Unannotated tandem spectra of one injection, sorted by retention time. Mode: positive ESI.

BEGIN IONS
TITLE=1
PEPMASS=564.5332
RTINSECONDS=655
564.5367 100
226.9517 39
158.9660 33
518.4929 15
240.2693 12
324.2844 11
278.2472 7
519.4830 5
325.2873 4
268.3022 4
END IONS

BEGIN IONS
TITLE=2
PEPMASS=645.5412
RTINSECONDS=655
645.5492 100
643.5667 63
642.5374 10
158.9669 8
226.9534 8
207.2161 7
279.1902 7
347.2530 7
280.3004 7
95.0893 6
END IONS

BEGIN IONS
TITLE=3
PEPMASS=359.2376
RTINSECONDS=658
359.2367 100
158.9597 5
END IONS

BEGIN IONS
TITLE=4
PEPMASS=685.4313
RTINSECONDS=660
685.4364 100
619.5261 43
620.5174 15
615.5241 12
683.5936 9
618.5489 7
601.5410 6
167.0672 6
618.5880 5
206.1137 5
END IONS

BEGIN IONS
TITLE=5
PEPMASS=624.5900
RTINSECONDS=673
622.0312 100
592.5670 46
623.0330 31
410.4355 29
394.4330 29
621.5335 26
354.3241 23
396.4319 20
593.5676 19
621.9640 18
END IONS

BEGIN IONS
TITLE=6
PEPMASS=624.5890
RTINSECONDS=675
622.0284 100
592.5630 74
410.4336 32
593.5681 26
394.4278 26
378.4021 22
268.2942 21
396.4162 21
354.3445 20
452.4459 17
END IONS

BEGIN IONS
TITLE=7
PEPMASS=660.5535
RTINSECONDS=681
363.2496 100
660.5598 46
657.5772 41
364.2554 33
658.5803 27
364.2221 15
320.2787 14
364.1604 10
251.1213 10
252.9710 9
END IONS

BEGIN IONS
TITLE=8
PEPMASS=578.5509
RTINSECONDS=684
578.5530 100
576.5126 11
268.3068 9
310.2655 8
575.4088 8
550.5530 7
268.2635 7
533.5232 6
123.1077 6
175.0419 6
END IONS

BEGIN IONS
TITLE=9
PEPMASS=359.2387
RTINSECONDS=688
359.2379 100
151.1314 4
END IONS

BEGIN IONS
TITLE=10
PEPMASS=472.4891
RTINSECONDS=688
472.4861 100
135.0021 11
200.9193 2
END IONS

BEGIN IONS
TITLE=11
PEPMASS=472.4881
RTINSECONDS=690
472.4861 100
135.0011 6
158.9645 3
200.9562 3
132.9871 2
338.2400 2
END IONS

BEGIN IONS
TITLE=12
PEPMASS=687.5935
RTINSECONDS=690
685.4290 100
687.5955 57
685.6127 30
685.3755 29
684.5952 13
685.5439 12
226.9525 11
620.5292 9
181.0879 8
276.2060 7
END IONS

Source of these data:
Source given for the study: animalia
Acquired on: maXis
Preparation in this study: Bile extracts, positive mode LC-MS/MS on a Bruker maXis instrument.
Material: bile
Method: positive mode LC-MS/MS, maXis
Title: Bile Extracts from over 1600 animals Positive mode
Keywords: Bile Acids, Animals, Bile Salts
Repository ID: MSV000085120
